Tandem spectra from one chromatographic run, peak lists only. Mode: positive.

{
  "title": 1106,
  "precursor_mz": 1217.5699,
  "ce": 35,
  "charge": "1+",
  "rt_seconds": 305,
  "mz": [441.224, 767.589],
  "intensity": [100, 32]
}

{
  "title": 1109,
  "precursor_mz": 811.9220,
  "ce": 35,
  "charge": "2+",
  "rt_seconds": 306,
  "mz": [737.544, 736.893, 680.968, 680.247, 788.866, 1166.558, 794.120, 666.941, 723.510, 1165.619, 1067.454, 666.163, 1223.507, 789.514, 722.884, 1164.505, 728.555, 1066.428, 802.297, 1167.622, 1222.479, 738.430],
  "intensity": [100, 76, 51, 30, 29, 19, 17, 15, 14, 13, 9, 8, 8, 8, 6, 6, 6, 6, 5, 5, 5, 5]
}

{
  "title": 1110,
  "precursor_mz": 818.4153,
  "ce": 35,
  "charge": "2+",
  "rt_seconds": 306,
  "mz": [786.572, 777.978, 679.993, 736.561, 1164.479, 800.991, 665.978, 1065.469, 1221.489, 1165.625, 722.549, 994.380, 1222.549, 1358.573, 472.231, 744.278, 1066.460, 727.604, 571.253, 687.585, 808.299, 744.943],
  "intensity": [100, 63, 61, 59, 38, 19, 17, 17, 16, 15, 8, 8, 8, 7, 7, 6, 6, 6, 6, 6, 5, 5]
}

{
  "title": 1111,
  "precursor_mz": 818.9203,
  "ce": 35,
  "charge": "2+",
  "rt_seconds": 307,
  "mz": [786.616, 736.540, 680.051, 1164.510, 777.813, 1165.500, 801.030, 778.447, 1065.489, 666.049, 787.547, 722.551, 744.555, 1221.488, 737.388, 472.208, 1066.517, 994.495, 1222.566, 779.047, 571.356, 808.456],
  "intensity": [100, 70, 50, 37, 27, 24, 20, 18, 18, 15, 13, 11, 11, 11, 9, 9, 9, 8, 7, 7, 6, 6]
}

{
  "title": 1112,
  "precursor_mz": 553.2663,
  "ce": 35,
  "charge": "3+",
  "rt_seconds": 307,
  "mz": [690.538, 632.010, 541.864, 575.460, 676.499, 733.021, 701.595, 532.357, 533.708, 451.526, 538.480, 457.041, 529.586, 425.741, 691.515, 547.531, 747.135, 621.652, 481.223, 681.646, 622.437, 460.576],
  "intensity": [100, 58, 40, 36, 28, 27, 22, 19, 18, 14, 14, 14, 13, 13, 12, 12, 12, 12, 12, 11, 11, 10]
}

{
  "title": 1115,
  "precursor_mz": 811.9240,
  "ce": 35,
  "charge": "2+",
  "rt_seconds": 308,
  "mz": [737.371, 680.937, 736.755, 788.990, 738.043, 680.172, 1166.460, 723.572, 1165.480, 794.482, 666.232, 666.976, 1067.484, 1223.555, 722.831, 1066.461, 1164.547, 1222.633, 793.766, 802.330, 728.895],
  "intensity": [100, 52, 49, 30, 28, 26, 17, 14, 13, 12, 12, 11, 9, 9, 8, 7, 7, 6, 6, 4, 4]
}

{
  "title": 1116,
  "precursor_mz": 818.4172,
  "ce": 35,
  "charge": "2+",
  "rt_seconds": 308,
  "mz": [786.587, 736.501, 679.989, 1164.488, 777.783, 801.109, 1165.596, 1065.368, 1221.521, 778.396, 665.983, 722.560, 744.502, 994.432, 1222.667, 1358.553, 808.387, 472.300, 642.383, 1066.487, 1359.513, 442.073],
  "intensity": [100, 77, 60, 33, 30, 23, 20, 20, 19, 17, 16, 11, 11, 11, 8, 8, 7, 6, 6, 5, 5, 4]
}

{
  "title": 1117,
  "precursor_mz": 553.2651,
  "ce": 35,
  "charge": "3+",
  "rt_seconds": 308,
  "mz": [690.380, 632.050, 691.037, 676.550, 575.525, 542.107, 621.989, 733.012, 701.517, 451.375, 533.446, 425.977, 457.191, 468.080, 746.984, 532.544, 681.680, 541.454, 481.336, 460.693, 547.335, 489.949],
  "intensity": [100, 94, 84, 75, 72, 61, 53, 44, 44, 36, 35, 33, 31, 29, 27, 26, 24, 24, 23, 20, 19, 19]
}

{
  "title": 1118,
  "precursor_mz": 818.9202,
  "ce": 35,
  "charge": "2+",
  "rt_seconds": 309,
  "mz": [786.629, 736.554, 680.143, 1164.494, 777.770, 778.430, 1165.535, 787.491, 1065.385, 1221.560, 722.741, 801.159, 994.413, 666.110, 472.202, 737.474, 1066.476, 1358.619, 571.266, 1222.578, 995.223, 687.916],
  "intensity": [100, 86, 69, 46, 37, 34, 22, 22, 20, 14, 14, 14, 13, 12, 10, 10, 9, 8, 7, 7, 6, 6]
}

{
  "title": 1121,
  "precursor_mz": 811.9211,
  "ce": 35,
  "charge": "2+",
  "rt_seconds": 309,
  "mz": [737.326, 736.662, 680.801, 680.184, 738.016, 788.853, 723.162, 1166.530, 666.892, 1165.607, 794.077, 681.526, 1223.521, 1066.470, 728.528, 794.931, 789.554, 665.933, 802.685, 1222.591, 1164.565, 1065.392],
  "intensity": [100, 46, 45, 25, 24, 23, 23, 17, 16, 15, 15, 13, 9, 8, 7, 7, 7, 7, 6, 6, 5, 5]
}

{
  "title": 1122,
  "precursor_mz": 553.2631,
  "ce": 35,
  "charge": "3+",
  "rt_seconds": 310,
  "mz": [690.543, 631.982, 541.821, 575.520, 733.020, 676.388, 621.988, 681.862, 701.569, 527.800, 457.084, 481.305, 538.674, 425.955, 533.195, 691.404, 468.103, 746.952, 630.457, 460.844, 451.444, 668.612],
  "intensity": [100, 52, 48, 30, 24, 23, 21, 21, 20, 18, 16, 16, 15, 15, 15, 14, 13, 13, 12, 12, 11, 9]
}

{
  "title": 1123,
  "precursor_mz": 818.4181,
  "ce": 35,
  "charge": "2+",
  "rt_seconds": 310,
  "mz": [786.594, 736.565, 1164.464, 777.884, 679.839, 1165.498, 778.641, 680.491, 1065.451, 787.496, 744.512, 801.511, 1221.548, 666.047, 735.906, 722.557, 1066.511, 994.418, 1222.501, 727.737, 472.203, 687.990],
  "intensity": [100, 59, 41, 39, 38, 26, 21, 19, 17, 15, 14, 14, 14, 13, 11, 11, 10, 10, 9, 8, 8, 8]
}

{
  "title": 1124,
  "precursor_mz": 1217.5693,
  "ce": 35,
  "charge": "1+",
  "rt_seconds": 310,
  "mz": [607.448, 395.170, 668.097, 451.341, 609.049, 1055.658, 577.567],
  "intensity": [100, 99, 99, 81, 62, 54, 30]
}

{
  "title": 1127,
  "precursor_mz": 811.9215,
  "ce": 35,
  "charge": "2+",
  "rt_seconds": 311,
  "mz": [737.177, 680.950, 788.970, 680.166, 737.955, 1165.606, 723.241, 666.587, 1166.526, 793.868, 1223.575, 794.609, 1066.489, 1164.552, 1067.447, 1222.623],
  "intensity": [100, 40, 19, 19, 18, 13, 13, 12, 11, 7, 6, 5, 5, 4, 4, 4]
}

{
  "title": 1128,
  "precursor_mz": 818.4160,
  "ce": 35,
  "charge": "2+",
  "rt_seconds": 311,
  "mz": [786.628, 736.531, 1164.493, 777.760, 679.798, 680.452, 778.638, 1165.469, 1221.474, 744.512, 801.508, 1065.388, 787.462, 666.079, 737.387, 723.053, 472.261, 994.501, 1222.590, 800.710, 688.240, 1166.652],
  "intensity": [100, 72, 37, 33, 30, 28, 25, 18, 16, 16, 14, 14, 13, 12, 11, 9, 9, 9, 9, 8, 8, 7]
}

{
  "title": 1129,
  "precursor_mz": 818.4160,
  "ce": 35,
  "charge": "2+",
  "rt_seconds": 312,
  "mz": [786.573, 679.994, 1164.431, 777.819, 736.285, 736.936, 1065.437, 1165.434, 722.486, 665.805, 744.211, 1221.553, 778.523, 801.554, 1358.538, 994.405, 472.184, 1222.565, 800.716, 687.683, 666.444, 744.960],
  "intensity": [100, 54, 49, 47, 41, 28, 21, 21, 15, 13, 13, 12, 12, 12, 11, 10, 9, 8, 7, 6, 6, 6]
}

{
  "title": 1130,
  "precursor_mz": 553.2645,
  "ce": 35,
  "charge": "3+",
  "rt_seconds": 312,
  "mz": [690.515, 541.862, 631.999, 676.535, 733.120, 538.437, 621.952, 481.271, 575.221, 701.614, 681.604, 532.388, 425.846, 456.896, 632.836, 575.981, 533.677, 747.173, 630.639, 583.503, 457.544, 668.102],
  "intensity": [100, 46, 45, 35, 30, 29, 25, 22, 21, 20, 18, 18, 17, 15, 15, 15, 14, 13, 12, 12, 12, 12]
}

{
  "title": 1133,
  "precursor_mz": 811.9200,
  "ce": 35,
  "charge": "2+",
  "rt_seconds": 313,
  "mz": [737.142, 680.898, 788.971, 680.169, 737.986, 723.643, 1166.411, 666.964, 728.652, 1165.458, 794.300, 1066.527, 722.969, 1223.501, 666.202, 1222.619, 802.735, 681.896, 1167.572],
  "intensity": [100, 42, 25, 22, 22, 14, 12, 10, 9, 8, 8, 7, 7, 6, 6, 5, 5, 4, 4]
}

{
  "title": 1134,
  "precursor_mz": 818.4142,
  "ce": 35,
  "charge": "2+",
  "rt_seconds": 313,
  "mz": [786.587, 736.536, 680.028, 778.154, 1164.513, 1221.524, 1065.412, 665.949, 1165.594, 800.859, 722.620, 744.548, 994.406, 801.706, 1358.557, 777.354, 1222.675, 472.252, 688.179, 642.283, 808.370, 1066.539],
  "intensity": [100, 75, 57, 47, 46, 19, 18, 16, 16, 14, 14, 12, 11, 9, 9, 8, 8, 7, 7, 6, 6, 6]
}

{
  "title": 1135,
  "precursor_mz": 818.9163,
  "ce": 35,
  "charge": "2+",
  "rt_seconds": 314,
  "mz": [786.635, 736.545, 679.988, 778.004, 1164.461, 801.239, 1165.485, 1065.496, 1221.521, 666.477, 787.460, 1066.406, 722.558, 744.252, 994.356, 1222.573, 665.790, 737.343, 571.159, 802.062, 744.905, 681.087],
  "intensity": [100, 77, 54, 37, 35, 24, 22, 17, 16, 14, 12, 11, 11, 10, 9, 8, 7, 7, 7, 7, 7, 6]
}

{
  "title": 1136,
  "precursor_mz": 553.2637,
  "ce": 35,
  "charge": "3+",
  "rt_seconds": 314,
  "mz": [690.268, 690.993, 632.103, 676.560, 622.112, 542.180, 681.969, 575.524, 701.605, 532.209, 533.542, 457.124, 451.386, 426.380, 538.566, 732.843, 460.768, 527.437, 529.618, 733.491, 489.877, 746.994],
  "intensity": [100, 91, 71, 52, 49, 45, 44, 41, 32, 29, 28, 25, 25, 25, 24, 24, 22, 21, 21, 20, 20, 17]
}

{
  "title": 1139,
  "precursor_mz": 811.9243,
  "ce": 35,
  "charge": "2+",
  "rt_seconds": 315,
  "mz": [737.436, 681.045, 680.362, 736.661, 788.980, 1166.529, 1165.532, 723.406, 667.013, 666.239, 794.498, 1066.561, 1223.516, 722.752, 1067.538, 728.253, 1164.537],
  "intensity": [100, 34, 33, 29, 22, 15, 12, 10, 10, 7, 7, 7, 7, 5, 5, 5, 5]
}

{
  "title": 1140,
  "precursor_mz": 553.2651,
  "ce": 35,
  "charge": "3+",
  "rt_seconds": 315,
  "mz": [690.542, 541.839, 631.759, 733.089, 575.423, 632.459, 533.611, 457.001, 701.497, 425.936, 676.232, 681.522, 538.404, 451.467, 747.036, 481.151, 529.494, 676.935, 622.550, 621.726, 519.644, 460.745],
  "intensity": [100, 51, 46, 37, 36, 27, 27, 27, 26, 23, 21, 20, 19, 16, 15, 15, 14, 14, 14, 13, 13, 13]
}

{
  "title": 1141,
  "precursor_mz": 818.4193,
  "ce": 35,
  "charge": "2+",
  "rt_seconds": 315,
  "mz": [786.573, 736.478, 680.036, 777.801, 1164.513, 666.028, 1065.396, 1221.483, 1165.577, 778.482, 994.427, 801.486, 744.298, 472.211, 722.399, 800.770, 1358.564, 1222.623, 442.066, 808.322, 439.900, 571.348],
  "intensity": [100, 75, 52, 43, 41, 18, 16, 16, 14, 10, 10, 10, 10, 8, 8, 8, 8, 7, 6, 6, 6, 5]
}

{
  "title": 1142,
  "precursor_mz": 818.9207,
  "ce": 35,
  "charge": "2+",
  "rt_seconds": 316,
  "mz": [786.389, 787.192, 680.100, 736.291, 1164.520, 736.941, 777.804, 778.542, 801.064, 1165.499, 666.102, 1065.372, 722.562, 1221.510, 744.536, 994.435, 472.275, 1222.509, 1066.505, 681.061, 571.315, 809.854],
  "intensity": [100, 89, 73, 67, 60, 54, 51, 32, 31, 29, 24, 21, 19, 19, 18, 13, 13, 13, 12, 11, 10, 9]
}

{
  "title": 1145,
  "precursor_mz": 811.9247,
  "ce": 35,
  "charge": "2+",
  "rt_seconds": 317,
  "mz": [737.347, 680.569, 736.647, 788.992, 738.029, 1166.549, 723.561, 1165.545, 667.014, 681.385, 794.556, 802.586, 722.795, 1067.525, 1223.553, 1164.554, 793.850, 1222.668, 666.195, 1066.460, 728.956],
  "intensity": [100, 69, 40, 24, 23, 16, 15, 13, 13, 12, 9, 8, 8, 7, 7, 7, 7, 6, 6, 6, 4]
}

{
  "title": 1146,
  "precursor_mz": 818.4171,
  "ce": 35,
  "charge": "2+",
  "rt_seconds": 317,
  "mz": [786.577, 680.050, 778.003, 736.302, 1164.550, 736.954, 801.039, 1165.518, 1065.445, 666.005, 1221.482, 994.367, 744.541, 722.385, 1358.456, 472.243, 1222.565, 808.340, 687.826, 442.125, 440.029, 1066.467],
  "intensity": [100, 57, 46, 45, 40, 23, 21, 21, 19, 16, 13, 12, 12, 11, 7, 7, 7, 7, 7, 6, 5, 5]
}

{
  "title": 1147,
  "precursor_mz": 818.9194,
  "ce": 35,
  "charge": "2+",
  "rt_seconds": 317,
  "mz": [786.629, 736.564, 680.043, 1164.487, 777.733, 1165.572, 778.414, 666.100, 801.440, 744.619, 1221.496, 1065.387, 1066.452, 737.443, 472.242, 800.674, 787.502, 994.408, 680.963, 1222.494, 1358.598, 687.903],
  "intensity": [100, 78, 52, 37, 24, 24, 19, 16, 15, 15, 14, 13, 10, 10, 9, 9, 8, 8, 7, 7, 7, 7]
}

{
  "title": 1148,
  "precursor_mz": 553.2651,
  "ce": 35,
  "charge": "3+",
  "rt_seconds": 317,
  "mz": [690.521, 631.975, 541.883, 676.521, 733.143, 575.303, 532.324, 425.998, 701.476, 622.014, 533.651, 747.048, 681.664, 575.903, 457.221, 691.439, 481.619, 538.481, 460.528, 527.782, 473.816, 489.950],
  "intensity": [100, 62, 41, 39, 31, 24, 24, 23, 23, 22, 19, 19, 18, 17, 17, 17, 17, 16, 13, 12, 12, 11]
}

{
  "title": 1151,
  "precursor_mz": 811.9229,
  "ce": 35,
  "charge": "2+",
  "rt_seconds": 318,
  "mz": [737.553, 736.843, 681.032, 789.034, 680.377, 1166.471, 723.473, 1165.503, 667.053, 1223.594, 793.836, 1067.589, 666.362, 1164.446, 794.596, 728.127, 802.683, 1066.610, 728.990, 995.443, 996.416, 1167.556],
  "intensity": [100, 80, 47, 43, 40, 22, 17, 15, 14, 13, 12, 10, 10, 9, 8, 7, 6, 6, 6, 6, 5, 4]
}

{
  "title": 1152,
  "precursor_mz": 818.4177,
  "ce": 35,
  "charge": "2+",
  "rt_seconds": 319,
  "mz": [786.577, 736.497, 680.020, 1164.483, 778.116, 666.039, 1065.390, 1165.561, 722.629, 1221.416, 744.447, 777.471, 801.398, 800.704, 994.423, 472.213, 1358.496, 1222.469, 1066.492, 571.305, 808.378, 442.070],
  "intensity": [100, 71, 54, 44, 42, 20, 17, 16, 15, 15, 14, 13, 11, 11, 10, 9, 8, 7, 7, 6, 6, 5]
}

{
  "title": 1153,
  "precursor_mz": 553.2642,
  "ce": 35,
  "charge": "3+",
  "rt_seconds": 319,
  "mz": [690.534, 631.987, 541.907, 575.495, 676.550, 733.163, 621.967, 532.484, 682.100, 457.160, 747.003, 533.487, 701.674, 425.742, 473.735, 691.397, 547.519, 460.751, 534.225, 527.900, 623.163, 466.360],
  "intensity": [100, 57, 41, 35, 28, 27, 25, 23, 21, 20, 19, 19, 19, 17, 14, 13, 13, 12, 12, 11, 11, 11]
}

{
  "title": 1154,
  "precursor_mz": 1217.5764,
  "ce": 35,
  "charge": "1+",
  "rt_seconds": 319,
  "mz": [919.039, 607.461, 1200.514, 829.502, 782.254, 954.894],
  "intensity": [100, 92, 58, 46, 18, 18]
}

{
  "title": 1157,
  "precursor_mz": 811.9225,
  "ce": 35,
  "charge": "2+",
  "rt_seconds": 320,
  "mz": [737.512, 680.583, 736.737, 788.930, 1166.540, 1165.591, 723.246, 794.122, 681.418, 666.937, 666.220, 1067.454, 1223.521, 1164.480, 1066.445, 1222.517],
  "intensity": [100, 60, 43, 30, 15, 15, 13, 13, 10, 9, 8, 8, 7, 6, 5, 5]
}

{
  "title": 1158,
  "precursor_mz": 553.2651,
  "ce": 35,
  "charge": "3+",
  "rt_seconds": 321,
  "mz": [690.513, 631.921, 542.159, 676.537, 575.473, 701.435, 425.836, 733.079, 456.987, 681.573, 746.771, 533.574, 489.913, 531.985, 538.229, 682.431, 541.441, 621.685, 630.573, 539.021, 527.255, 691.468],
  "intensity": [100, 47, 39, 33, 32, 31, 30, 29, 24, 22, 20, 18, 17, 17, 16, 14, 13, 13, 12, 12, 12, 12]
}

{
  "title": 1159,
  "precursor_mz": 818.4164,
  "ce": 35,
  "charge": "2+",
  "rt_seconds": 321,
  "mz": [786.535, 736.573, 679.889, 778.268, 1164.504, 801.103, 777.618, 1165.631, 1065.533, 1221.571, 680.550, 722.590, 666.010, 994.364, 744.712, 472.219, 687.734, 743.771, 727.566, 1066.502, 571.417, 1222.616],
  "intensity": [100, 84, 48, 44, 37, 20, 19, 17, 17, 17, 15, 15, 14, 14, 13, 11, 9, 8, 8, 7, 6, 6]
}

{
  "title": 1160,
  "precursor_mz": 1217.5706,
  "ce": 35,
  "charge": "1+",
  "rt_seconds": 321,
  "mz": [822.734, 608.057, 960.836, 1116.935, 1189.971, 396.169, 513.000, 449.329],
  "intensity": [100, 98, 83, 62, 55, 46, 45, 42]
}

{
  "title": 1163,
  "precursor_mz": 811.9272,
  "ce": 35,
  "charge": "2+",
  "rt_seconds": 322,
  "mz": [737.538, 736.894, 681.047, 680.316, 789.014, 1166.487, 666.719, 723.220, 1165.520, 802.652, 1222.596, 1223.654, 1067.454, 728.614, 1164.676, 794.570, 1066.488, 793.821, 1167.526, 723.950],
  "intensity": [100, 62, 36, 33, 32, 17, 16, 14, 11, 8, 7, 6, 6, 6, 6, 6, 6, 5, 4, 4]
}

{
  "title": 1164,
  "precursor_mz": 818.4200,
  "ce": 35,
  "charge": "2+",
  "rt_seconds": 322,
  "mz": [786.599, 736.525, 679.776, 777.795, 1164.464, 680.465, 801.099, 1165.506, 1221.463, 1065.450, 666.018, 778.452, 994.401, 472.207, 1358.629, 722.460, 727.884, 744.247, 571.339, 808.451, 723.082, 795.570],
  "intensity": [100, 79, 38, 33, 29, 23, 22, 19, 16, 15, 13, 13, 12, 11, 8, 8, 7, 6, 6, 6, 6, 6]
}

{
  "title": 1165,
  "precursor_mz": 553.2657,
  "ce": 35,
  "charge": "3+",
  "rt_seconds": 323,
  "mz": [690.508, 632.003, 541.874, 575.461, 533.565, 621.990, 547.299, 701.501, 747.131, 691.452, 457.239, 527.789, 733.044, 468.138, 733.845, 425.974, 538.432, 630.840, 668.311, 676.399, 451.445, 633.030],
  "intensity": [100, 55, 39, 32, 24, 23, 22, 21, 20, 19, 17, 16, 16, 16, 15, 15, 15, 14, 14, 14, 13, 13]
}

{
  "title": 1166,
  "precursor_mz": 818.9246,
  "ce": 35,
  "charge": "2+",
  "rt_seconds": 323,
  "mz": [786.380, 787.068, 736.300, 1164.541, 778.470, 737.006, 680.506, 777.754, 679.876, 1165.520, 666.078, 1065.453, 801.110, 1221.495, 744.622, 722.614, 687.989, 994.390, 1222.601, 472.213, 1066.463, 1358.573],
  "intensity": [100, 97, 71, 67, 56, 54, 50, 48, 47, 30, 29, 29, 29, 26, 25, 20, 18, 18, 13, 13, 12, 12]
}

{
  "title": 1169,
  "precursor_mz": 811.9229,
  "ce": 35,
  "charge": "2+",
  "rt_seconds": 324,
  "mz": [737.475, 680.730, 736.735, 788.811, 794.112, 1166.509, 666.969, 723.559, 1165.603, 679.936, 681.448, 666.084, 1223.520, 789.585, 1164.517, 1067.439, 728.599, 722.815, 802.569, 1066.482],
  "intensity": [100, 48, 38, 20, 15, 14, 14, 13, 12, 11, 11, 8, 7, 7, 7, 6, 6, 6, 5, 5]
}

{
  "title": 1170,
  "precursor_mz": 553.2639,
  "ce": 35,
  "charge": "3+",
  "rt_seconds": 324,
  "mz": [690.546, 676.510, 631.811, 575.509, 632.592, 541.839, 621.738, 733.043, 457.131, 701.592, 538.444, 746.983, 681.747, 532.222, 622.573, 533.536, 425.857, 460.752, 481.396, 466.491, 691.369, 677.663],
  "intensity": [100, 42, 36, 34, 32, 31, 27, 26, 25, 24, 20, 20, 19, 18, 17, 17, 16, 15, 15, 14, 13, 12]
}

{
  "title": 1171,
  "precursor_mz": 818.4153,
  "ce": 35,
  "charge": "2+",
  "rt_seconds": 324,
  "mz": [786.656, 736.554, 680.057, 778.123, 1164.521, 1065.464, 722.645, 666.002, 800.997, 1165.595, 744.534, 1221.466, 994.408, 472.349, 687.759, 777.453, 727.656, 1222.493, 1358.656, 571.247, 439.915, 808.399],
  "intensity": [100, 67, 49, 45, 40, 18, 17, 17, 16, 16, 14, 13, 11, 9, 8, 7, 7, 6, 6, 5, 5, 5]
}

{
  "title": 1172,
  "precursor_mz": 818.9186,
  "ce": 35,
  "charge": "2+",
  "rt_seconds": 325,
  "mz": [786.558, 736.550, 680.062, 1164.473, 777.802, 1165.488, 778.464, 787.519, 666.127, 722.592, 1221.481, 801.504, 1065.458, 744.565, 737.496, 1066.487, 472.217, 994.344, 688.047, 1358.517, 1222.370, 571.302],
  "intensity": [100, 57, 43, 35, 35, 23, 22, 18, 15, 15, 13, 12, 12, 12, 11, 10, 10, 9, 8, 7, 7, 7]
}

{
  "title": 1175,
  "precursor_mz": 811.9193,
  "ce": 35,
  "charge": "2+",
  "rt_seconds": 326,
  "mz": [737.454, 680.670, 736.659, 788.799, 1165.595, 1166.539, 681.470, 723.477, 666.841, 679.833, 794.392, 1066.492, 1223.493, 1164.488, 728.194, 1222.597, 666.128, 1067.523, 793.695, 728.841, 789.527, 802.558],
  "intensity": [100, 56, 30, 18, 13, 13, 11, 10, 10, 8, 7, 7, 7, 6, 5, 5, 5, 4, 4, 4, 4, 4]
}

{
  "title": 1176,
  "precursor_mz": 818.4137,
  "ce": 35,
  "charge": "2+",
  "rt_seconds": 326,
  "mz": [786.359, 736.464, 680.010, 1164.467, 777.776, 787.009, 801.068, 1065.408, 778.449, 1165.616, 1221.510, 994.450, 722.560, 665.887, 744.404, 1066.409, 1358.562, 472.160, 1222.579, 687.987, 571.288, 727.550],
  "intensity": [100, 99, 66, 62, 53, 50, 34, 26, 24, 20, 20, 18, 18, 17, 16, 12, 11, 11, 10, 10, 9, 7]
}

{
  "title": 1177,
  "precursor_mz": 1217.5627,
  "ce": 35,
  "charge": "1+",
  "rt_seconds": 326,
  "mz": [756.546, 558.373, 478.364, 1173.144, 839.014, 829.892, 1005.271, 611.371, 988.188],
  "intensity": [100, 75, 54, 37, 26, 21, 19, 9, 7]
}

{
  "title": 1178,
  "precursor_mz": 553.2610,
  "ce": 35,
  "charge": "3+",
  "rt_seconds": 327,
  "mz": [690.525, 631.980, 676.491, 575.490, 733.108, 541.651, 533.824, 622.069, 701.512, 532.009, 681.940, 691.465, 481.348, 538.418, 456.961, 425.855, 747.041, 623.115, 468.268, 821.056, 498.293, 533.014],
  "intensity": [100, 42, 37, 32, 25, 23, 22, 22, 21, 21, 20, 18, 17, 17, 16, 15, 15, 13, 13, 12, 11, 11]
}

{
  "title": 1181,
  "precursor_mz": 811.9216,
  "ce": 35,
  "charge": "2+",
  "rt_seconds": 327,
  "mz": [737.327, 680.733, 736.635, 789.043, 737.964, 723.497, 1166.523, 680.018, 1165.533, 681.433, 667.040, 793.910, 794.647, 666.254, 1223.517, 1067.517, 722.745, 1066.421, 1164.492, 1222.568, 802.651, 728.275],
  "intensity": [100, 51, 38, 26, 26, 17, 17, 15, 13, 12, 12, 9, 8, 8, 8, 7, 7, 6, 6, 6, 5, 5]
}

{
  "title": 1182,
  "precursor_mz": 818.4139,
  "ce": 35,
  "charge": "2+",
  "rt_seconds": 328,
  "mz": [736.561, 786.404, 787.022, 778.054, 1164.597, 680.294, 665.932, 722.722, 1165.518, 1065.429, 1221.578, 801.013, 744.439, 1358.561, 809.711, 1222.564, 472.221, 1066.485, 1166.610, 994.438, 571.244, 745.247],
  "intensity": [100, 87, 76, 62, 61, 53, 26, 23, 23, 20, 18, 17, 16, 16, 15, 12, 11, 10, 10, 10, 10, 9]
}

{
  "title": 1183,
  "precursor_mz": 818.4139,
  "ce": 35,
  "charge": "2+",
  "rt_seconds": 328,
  "mz": [786.593, 736.495, 680.012, 1164.470, 777.818, 778.499, 666.043, 1165.529, 1065.451, 1221.513, 801.476, 744.313, 687.925, 800.788, 994.346, 1358.587, 472.277, 808.422, 722.448, 727.749, 571.395, 1066.454],
  "intensity": [100, 72, 50, 40, 37, 18, 18, 17, 16, 15, 14, 10, 10, 10, 9, 8, 8, 7, 7, 6, 6, 5]
}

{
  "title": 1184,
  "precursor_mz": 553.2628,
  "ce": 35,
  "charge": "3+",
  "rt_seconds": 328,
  "mz": [690.319, 632.044, 691.047, 541.821, 575.606, 733.044, 457.126, 532.122, 621.989, 538.396, 676.352, 701.485, 677.040, 466.474, 527.669, 633.002, 451.382, 533.200, 481.264, 547.281, 426.490, 489.774],
  "intensity": [100, 85, 84, 62, 41, 35, 33, 32, 32, 27, 27, 27, 27, 23, 23, 23, 22, 22, 22, 21, 20, 20]
}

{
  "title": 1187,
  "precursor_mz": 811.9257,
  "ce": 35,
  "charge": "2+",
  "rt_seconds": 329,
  "mz": [737.518, 680.605, 736.755, 788.948, 1165.602, 1166.502, 667.056, 723.645, 681.442, 794.485, 666.148, 1067.482, 1223.581, 793.857, 722.849, 1066.478, 1222.645, 802.457, 728.295, 738.410, 1164.477],
  "intensity": [100, 63, 50, 31, 16, 15, 12, 11, 10, 9, 8, 7, 7, 6, 6, 6, 5, 5, 5, 5, 5]
}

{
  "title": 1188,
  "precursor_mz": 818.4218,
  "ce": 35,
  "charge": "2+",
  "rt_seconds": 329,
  "mz": [786.569, 680.021, 778.000, 736.346, 1164.528, 736.965, 1065.421, 666.013, 1165.613, 801.103, 1221.498, 744.440, 722.554, 1222.699, 571.266, 994.406, 1358.560, 472.183, 1066.573, 439.914, 441.937, 687.651],
  "intensity": [100, 59, 56, 54, 39, 21, 20, 19, 18, 18, 15, 14, 13, 9, 9, 9, 8, 8, 7, 6, 6, 5]
}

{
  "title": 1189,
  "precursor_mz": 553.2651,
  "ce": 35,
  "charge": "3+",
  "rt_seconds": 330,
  "mz": [690.283, 691.084, 575.434, 632.558, 631.829, 701.525, 733.038, 541.625, 542.241, 451.495, 538.403, 676.296, 425.840, 677.031, 621.710, 529.353, 681.570, 457.080, 533.807, 532.212, 489.649, 622.397],
  "intensity": [100, 87, 57, 45, 42, 40, 39, 37, 36, 33, 32, 30, 27, 27, 26, 26, 25, 25, 25, 23, 23, 21]
}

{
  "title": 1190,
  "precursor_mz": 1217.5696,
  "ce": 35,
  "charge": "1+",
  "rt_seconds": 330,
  "mz": [851.721, 829.894, 1033.254, 1102.699, 788.408, 539.275, 1155.615, 1159.442, 609.066, 1095.987, 839.959, 1189.618, 750.475],
  "intensity": [100, 94, 85, 77, 69, 60, 54, 42, 40, 35, 29, 27, 17]
}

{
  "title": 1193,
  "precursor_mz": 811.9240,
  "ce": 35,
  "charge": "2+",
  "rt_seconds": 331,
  "mz": [737.491, 736.851, 681.038, 680.329, 788.985, 1166.521, 723.631, 794.203, 1165.496, 666.810, 722.695, 666.155, 728.179, 1223.515, 1164.512, 1067.520, 1066.502, 1222.540],
  "intensity": [100, 59, 35, 31, 27, 15, 14, 14, 14, 9, 8, 7, 7, 6, 6, 5, 5, 5]
}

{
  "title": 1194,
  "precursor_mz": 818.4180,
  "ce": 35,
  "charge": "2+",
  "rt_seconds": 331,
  "mz": [786.604, 736.546, 680.073, 778.154, 1164.469, 1165.478, 801.108, 744.576, 1221.529, 722.697, 1065.294, 994.356, 665.767, 688.119, 1066.445, 1222.517, 571.351, 472.299, 1358.540, 642.383, 777.467, 808.369],
  "intensity": [100, 67, 48, 44, 35, 16, 16, 13, 12, 12, 11, 11, 10, 7, 7, 7, 6, 5, 5, 5, 5, 5]
}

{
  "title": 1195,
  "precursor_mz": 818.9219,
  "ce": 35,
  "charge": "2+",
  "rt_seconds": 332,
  "mz": [786.624, 777.840, 736.303, 1164.488, 737.121, 680.481, 679.790, 1165.524, 801.536, 778.598, 1065.404, 787.509, 1221.477, 744.321, 722.689, 688.039, 800.805, 994.442, 1066.432, 472.321, 665.819, 1358.567],
  "intensity": [100, 46, 41, 36, 31, 30, 29, 22, 19, 18, 16, 15, 13, 13, 11, 10, 9, 9, 8, 8, 8, 7]
}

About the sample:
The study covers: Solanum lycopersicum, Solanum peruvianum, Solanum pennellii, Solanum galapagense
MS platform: LTQ-FT (Thermo Fisher Scientific)
Sample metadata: tissue: fruit; cultivar: LA1589; organism: Solanum pimpinellifolium
Project: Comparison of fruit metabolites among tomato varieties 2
